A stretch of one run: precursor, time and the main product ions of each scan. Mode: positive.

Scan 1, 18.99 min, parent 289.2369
strong (>30%): 95.0854 81.0687 109.1026 121.1005 107.0847 69.0686 93.0687 135.1167 123.1153
medium (5-30%): 139.1060 149.1320 83.0823 79.0515 119.0850 147.1143 133.1010 97.0656 97.0952 108.0908 173.1279 110.1009 82.0736 122.1071 163.1430 189.1623 137.0920 191.1805 151.1093

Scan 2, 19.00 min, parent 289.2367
strong (>30%): 95.0842 81.0697 107.0842 109.1003 121.0991 93.0691 135.1151 69.0690
medium (5-30%): 123.1164 83.0852 119.0846 133.1021 105.0712 67.0544 110.1041 149.1311 271.2356 91.0518 79.0564 191.1809 159.1197 163.1590 145.1072 122.1009 57.0716 71.0792 231.8449 77.0370

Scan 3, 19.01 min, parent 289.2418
strong (>30%): 95.0840 81.0692 107.0852 121.0998 109.1016 93.0705
medium (5-30%): 123.1182 69.0678 135.1215 105.0679 133.0991 67.0530 119.0873 147.1120 191.1781 131.0831 83.0846 163.1499 96.0861 97.1022 79.0518 139.1083 110.1084 187.1620 151.1193 95.0469 149.1231 165.1213

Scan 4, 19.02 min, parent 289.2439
strong (>30%): 95.0857 81.0704 107.0846 121.1023 109.1009 93.0675 123.1163
medium (5-30%): 69.0708 133.0985 67.0549 135.1177 79.0547 105.0676 97.0642 83.0853 149.1275 151.1399 82.0737 139.1189 96.0881 119.0817 111.1193 163.1439 147.1146 191.1766 94.0735 178.1660 71.0839

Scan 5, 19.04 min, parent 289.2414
strong (>30%): 95.0860 81.0695 121.1012 107.0854 109.1033
medium (5-30%): 93.0698 105.0702 67.0533 133.1054 135.1110 83.0839 110.1032 123.1152 147.1144 69.0720 91.0562 96.0900 79.0544 122.1041 149.1304 191.1800 82.0703 77.0361 137.1301 97.0634 151.1079 125.0999 187.1576

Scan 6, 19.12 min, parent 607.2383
strong (>30%): 185.1273 107.0879 121.1004 119.0810

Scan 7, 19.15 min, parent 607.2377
strong (>30%): 547.2186 579.2617 548.2577 549.2841 279.2608 235.2179

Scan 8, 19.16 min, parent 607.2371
strong (>30%): 547.2685 548.2336 580.3595 579.2561 289.3318 157.1107

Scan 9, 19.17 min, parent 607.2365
strong (>30%): 547.2347
medium (5-30%): 253.2022 592.3159 597.7214 470.1647 579.2631

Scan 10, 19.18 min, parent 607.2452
strong (>30%): 607.2498
weak (<5%): 159.1083 547.2400 579.2547 243.1510 548.1820

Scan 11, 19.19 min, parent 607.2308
strong (>30%): 107.0871 547.2454 579.2714 229.1986 283.2072

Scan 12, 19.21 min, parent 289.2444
strong (>30%): 95.0840 81.0694 109.1014 107.0854 121.0993 93.0695
medium (5-30%): 69.0684 105.0679 67.0532 135.1169 123.1177 122.0998 119.0815 149.1344 161.1331 97.0972 133.0989 151.1062 110.1093 125.0923 79.0552 97.0632 145.0994 147.1134 96.0836 208.1804 152.1191 83.0857

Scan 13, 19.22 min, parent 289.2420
strong (>30%): 95.0850 81.0695 109.1000 93.0688 121.1012 107.0853
medium (5-30%): 67.0536 123.1180 135.1176 83.0856 69.0679 151.1091 79.0533 119.0843 163.1503 105.0689 161.1308 91.0520 97.0659 175.1488 125.0948 203.1754 149.1301 97.1030 133.1040 96.0954 229.1936 165.1237

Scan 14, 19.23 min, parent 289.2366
strong (>30%): 95.0843 121.1001 81.0696 107.0856
medium (5-30%): 135.1159 109.1020 93.0689 123.1161 83.0844 67.0535 69.0699 79.0528 97.0991 97.0617 133.1027 145.1042 149.1288 119.0833 163.1451 147.1194 122.1066 139.1168 109.0627 201.1560 91.0573 105.0695 187.1445 161.1304

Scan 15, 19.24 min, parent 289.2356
strong (>30%): 95.0857 81.0693 107.0845 93.0722 109.1014 121.1032
medium (5-30%): 123.1156 83.0858 135.1157 79.0528 67.0526 105.0677 69.0712 133.1016 96.0897 119.0827 97.0645 149.1331 147.1128 139.1083 95.1210 111.1108 151.1122 94.0723 163.0984 137.1360 151.1477 125.0949

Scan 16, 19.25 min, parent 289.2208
strong (>30%): 95.0849 81.0691 121.0996 109.1004 107.0851 93.0695
medium (5-30%): 135.1151 67.0544 149.1295 123.1188 83.0845 133.1007 69.0706 122.1064 139.1104 91.0528 97.0998 96.0897 119.0833 105.0729 111.0792 108.0899 137.1337 163.1458 79.0548 109.1327 215.1723 152.1593

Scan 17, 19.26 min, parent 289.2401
strong (>30%): 95.0852 81.0689 107.0843 121.1006 109.1019 93.0702 69.0693
medium (5-30%): 135.1163 123.1173 83.0858 105.0694 133.1071 67.0546 119.0848 79.0545 137.1411 97.0993 163.1513 97.0648 111.1127 201.1643 189.1561 147.1167 149.1318 94.0727 151.1122 96.0904 109.1445

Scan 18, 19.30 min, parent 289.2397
strong (>30%): 95.0854 81.0694 107.0847 109.1005 93.0701 69.0687
medium (5-30%): 135.1165 121.1007 123.1174 67.0540 83.0843 163.1442 91.0525 191.1857 161.1362 215.1707 79.0520 105.0732 108.0825 97.0685 151.1576 149.1292 125.0981 139.1108 94.0736 162.1444 133.1000 151.1181

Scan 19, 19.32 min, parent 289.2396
strong (>30%): 95.0838 81.0691 121.0998 109.1021 107.0865 93.0715
medium (5-30%): 123.1162 83.0841 133.0981 135.1170 79.0543 96.0863 69.0691 97.0633 105.0747 82.0714 139.1112 125.1000 97.1009 149.1326 108.0906 91.0523 161.1273 110.1008 119.0983 122.1042 145.1006 109.0657

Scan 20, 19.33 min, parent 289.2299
strong (>30%): 95.0842 81.0693 109.0993 121.1022 107.0841 93.0703
medium (5-30%): 83.0840 123.1164 67.0531 105.0694 69.0684 133.1009 151.1128 135.1189 97.1001 79.0521 119.0848 163.1481 125.0982 122.1065 79.0733 201.1591 137.1278 149.1375 96.0875 131.0820 91.0514 97.0651

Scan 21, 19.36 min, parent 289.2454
strong (>30%): 81.0691 95.0849 107.0856 109.1010 121.0995 93.0699 123.1155
medium (5-30%): 69.0693 135.1147 67.0544 97.0626 97.1022 105.0724 139.1081 133.0958 151.1079 145.1007 83.0891 91.0525 149.1502 147.1136 122.1037 159.1178 187.1459 119.0840 173.1261 79.0552 136.1211

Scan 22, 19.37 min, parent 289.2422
strong (>30%): 95.0849 81.0693 93.0698 109.1021 107.0858 121.1006
medium (5-30%): 69.0697 79.0522 123.1149 67.0533 119.0846 149.1315 133.0984 135.1160 105.0720 147.1147 151.1125 122.1043 145.1002 161.1310 83.0858 139.1084 124.1185 96.0865 97.0614 136.1162 159.1209 137.1322

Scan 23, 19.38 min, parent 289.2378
strong (>30%): 95.0843 81.0694 109.1005 107.0861 121.0989 93.0691 123.1136
medium (5-30%): 135.1181 69.0709 67.0540 105.0699 94.0731 83.0843 133.1013 96.0880 97.0662 161.1319 149.1339 109.0639 108.0890 159.1121 119.0850 191.1738 163.1495 147.1143 139.1131 97.1007 122.1060

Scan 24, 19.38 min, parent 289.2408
strong (>30%): 95.0845 81.0700 121.1016 107.0854 109.1005 93.0707
medium (5-30%): 69.0693 135.1169 123.1159 67.0549 79.0544 83.0845 151.1079 147.1154 159.1195 105.0726 96.0901 145.0989 137.1292 97.1007 137.0997 188.1454 108.0885 91.0528 175.1431 173.1301 161.1390 163.1454

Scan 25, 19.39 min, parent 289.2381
strong (>30%): 81.0693 95.0859 107.0848 121.0998 109.1010 69.0679 93.0703
medium (5-30%): 123.1176 135.1184 79.0531 105.0681 133.0996 67.0547 91.0532 97.0633 147.1141 151.1115 149.1313 97.1002 119.0853 161.1360 108.0854 110.1049 145.1000 111.1155 187.1472 191.1805 96.0864

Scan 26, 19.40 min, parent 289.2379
strong (>30%): 95.0855 81.0695 107.0850 121.1006 93.0682 69.0681 109.1007
medium (5-30%): 123.1165 105.0691 135.1136 149.1310 119.0860 79.0528 133.1034 83.0858 67.0561 91.0521 163.1461 173.1306 137.0968 147.1174 97.0653 93.0976 109.0629 96.0902 175.1491 137.1292 165.1329

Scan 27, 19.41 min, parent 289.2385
strong (>30%): 81.0684 95.0856 109.1017 107.0864 121.1001 69.0692 93.0694
medium (5-30%): 135.1170 105.0683 123.1152 83.0839 67.0547 133.1011 119.0833 79.0545 97.0661 97.0973 96.0886 137.1319 137.0896 147.1181 149.1364 163.1444 161.1426 94.0749 125.0932 111.1150 91.0506

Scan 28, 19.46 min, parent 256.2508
strong (>30%): 88.0747 102.0890 74.0598
medium (5-30%): 71.0825 85.0995 116.1052 97.0708 86.0977 69.0705 83.0849 81.0700

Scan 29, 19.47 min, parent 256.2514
strong (>30%): 88.0745 102.0922
medium (5-30%): 116.1066 69.0670 71.0875 74.0603 81.0679 109.1026 83.0830 130.1248 172.1609 111.0755 93.0774 95.0857

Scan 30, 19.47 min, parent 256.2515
strong (>30%): 88.0747 74.0596 102.0904 130.1190
medium (5-30%): 71.0814 116.1065 69.0693 71.0483 89.0779 85.1053 144.1377 83.0927 172.1736 103.0951 158.1546 114.0889

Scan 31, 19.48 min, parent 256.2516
strong (>30%): 88.0744 102.0915 74.0607 71.0836
medium (5-30%): 116.1065 83.0834 85.0969 158.1519 69.0752 130.1297 97.1021 91.0619 135.1148 114.0848 172.2033 86.0619 100.0751 95.0874 75.0538

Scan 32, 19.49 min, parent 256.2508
strong (>30%): 88.0748 102.0916 74.0597
medium (5-30%): 116.1055 71.0823 83.0846 69.0700 89.0778 130.1225 114.0902 81.0693 86.0602 67.0518 139.1148 172.1617 97.1028 111.0755 90.0871 135.1115 144.1399 85.0995

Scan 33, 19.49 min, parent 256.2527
strong (>30%): 88.0748
medium (5-30%): 74.0585 102.0911 71.0833 116.1047 85.1017 72.0541 69.0686 97.0679 83.0850 71.0462 143.0854 159.1841 172.1575 158.1548 89.0813 117.1076

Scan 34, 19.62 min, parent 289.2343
strong (>30%): 95.0853 107.0848 109.1023 81.0701 93.0702 121.1010
medium (5-30%): 69.0695 123.1186 105.0736 83.0853 67.0550 79.0539 135.1204 147.1136 97.0622 91.0517 139.1096 119.0834 191.1778 96.0912 173.1266 97.1019 109.1487 151.1419 161.1431 149.1402 203.1712 110.1210

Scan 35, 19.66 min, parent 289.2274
strong (>30%): 95.0855 109.1006 121.1013 81.0701 107.0868 93.0687 135.1148 67.0526
medium (5-30%): 123.1178 83.0849 105.0690 69.0683 163.1489 119.0862 106.0719 133.1058 97.0657 161.1327 149.1292 147.1147 201.1681 99.0828 151.1115 151.1459 91.0565 191.1726 82.0718 122.0980

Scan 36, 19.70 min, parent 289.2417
strong (>30%): 95.0844 81.0676 121.1012 107.0840 109.1015 123.1166
medium (5-30%): 93.0702 135.1132 67.0550 139.1125 69.0704 149.1337 133.0988 110.1033 137.1297 79.0542 105.0692 119.0833 122.1068 69.0293 175.1479 147.1165 163.1479 125.0933 159.1141 145.1000 200.1578 83.0870

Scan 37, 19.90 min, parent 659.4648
strong (>30%): 289.2503
medium (5-30%): 290.2562 271.2345 109.1024 110.1038 135.1111 121.1018 125.0895 161.1343 321.2523 253.1835
weak (<5%): 244.2130 303.2284 305.2539 151.1454

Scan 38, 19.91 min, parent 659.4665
strong (>30%): 289.2502 290.2599
medium (5-30%): 271.2406 189.1875 163.1426 189.1626 147.1132 175.1562 149.1273 271.3021 81.0659
weak (<5%): 121.0991 640.4371 123.1159 179.1492 243.1968 107.0858 135.1138 225.1178 291.2555

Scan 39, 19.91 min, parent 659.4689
strong (>30%): 289.2523
medium (5-30%): 271.2371 290.2593 109.0982
weak (<5%): 175.1464

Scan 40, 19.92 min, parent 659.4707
strong (>30%): 289.2524
medium (5-30%): 290.2545 271.2402 149.1307 109.1006 163.1562
weak (<5%): 121.0994 272.2544 317.2061 177.1569 165.1243

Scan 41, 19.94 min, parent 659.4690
strong (>30%): 289.2514
medium (5-30%): 290.2530 271.2437 109.1012
weak (<5%): 163.1496 272.2441 299.2039

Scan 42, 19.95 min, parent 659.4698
strong (>30%): 289.2523 290.2567
medium (5-30%): 271.2422 109.1011 299.2073 121.1004 95.0864 201.1588
weak (<5%): 215.1832 291.2596 163.1481

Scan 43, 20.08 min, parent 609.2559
strong (>30%): 254.1884 577.2460 591.2382 135.0366 290.2654 231.2265 107.0979 592.2468

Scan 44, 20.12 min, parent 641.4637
strong (>30%): 289.2528
medium (5-30%): 290.2579 287.2358 191.1818 109.0990 271.2387 95.0859 269.2290 309.8815 305.2461 105.0698 119.0881 147.1115 173.1277 317.2395 163.1523 97.1013 151.1125 288.2526
weak (<5%): 175.0690 272.2414 589.8293 121.1202 209.1670 149.1311 175.1640 135.1055 211.1286

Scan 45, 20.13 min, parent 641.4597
strong (>30%): 289.2532
medium (5-30%): 290.2545 271.2458 287.2397 305.2468 109.1007 163.1442 149.1284 137.1324 95.0855 201.1658
weak (<5%): 187.1478 288.2476 269.2220 299.2066

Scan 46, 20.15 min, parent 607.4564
strong (>30%): 589.4496 53.9345 95.0849 253.1838 272.2487 109.1012 121.0947 149.1326 189.1711 235.1651 254.1810 591.2538 273.2090
medium (5-30%): 590.4359 301.2106 121.0608 113.0597 245.2105 123.1143 147.1179 219.1452 201.1613 217.1559 245.2580 256.2042 271.2396 67.0579 135.1116

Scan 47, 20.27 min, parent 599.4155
strong (>30%): 289.2498
medium (5-30%): 271.2398 290.2630 191.1817 109.1002 95.0809 127.1078 123.1140 135.1148 161.1353 149.1360

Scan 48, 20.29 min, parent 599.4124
strong (>30%): 289.2492
medium (5-30%): 290.2530 271.2326 191.1938 149.1196 271.2697 85.1081 275.1657
weak (<5%): 181.1563 123.1204 151.0897 161.1239 163.1456

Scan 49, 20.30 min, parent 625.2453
strong (>30%): 271.2409 538.2589 566.2300 487.2747 289.2188 119.0832 287.2413 567.3011 404.7746
medium (5-30%): 523.2593 608.2645

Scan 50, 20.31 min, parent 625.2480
strong (>30%): 566.2823 608.2701 269.2351 271.2525 289.2372 305.2367 538.2479 287.2188 565.2388 609.2572 109.1000 181.1770 77.0444 121.1038 81.0735 541.8859 623.4896 179.1814 229.2067 583.3015

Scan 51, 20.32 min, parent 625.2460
strong (>30%): 538.2469 149.0833 305.2238 273.2528 497.9048 566.2789 579.2699 609.2669 608.2315 287.2331 270.2802

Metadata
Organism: Eremophila platythamnos
Mass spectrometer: micrOTOF-Q II
Preparation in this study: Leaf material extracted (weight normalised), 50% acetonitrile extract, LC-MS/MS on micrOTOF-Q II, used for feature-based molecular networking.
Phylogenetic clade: h
Setting: eremean
Material: leaf extract
Data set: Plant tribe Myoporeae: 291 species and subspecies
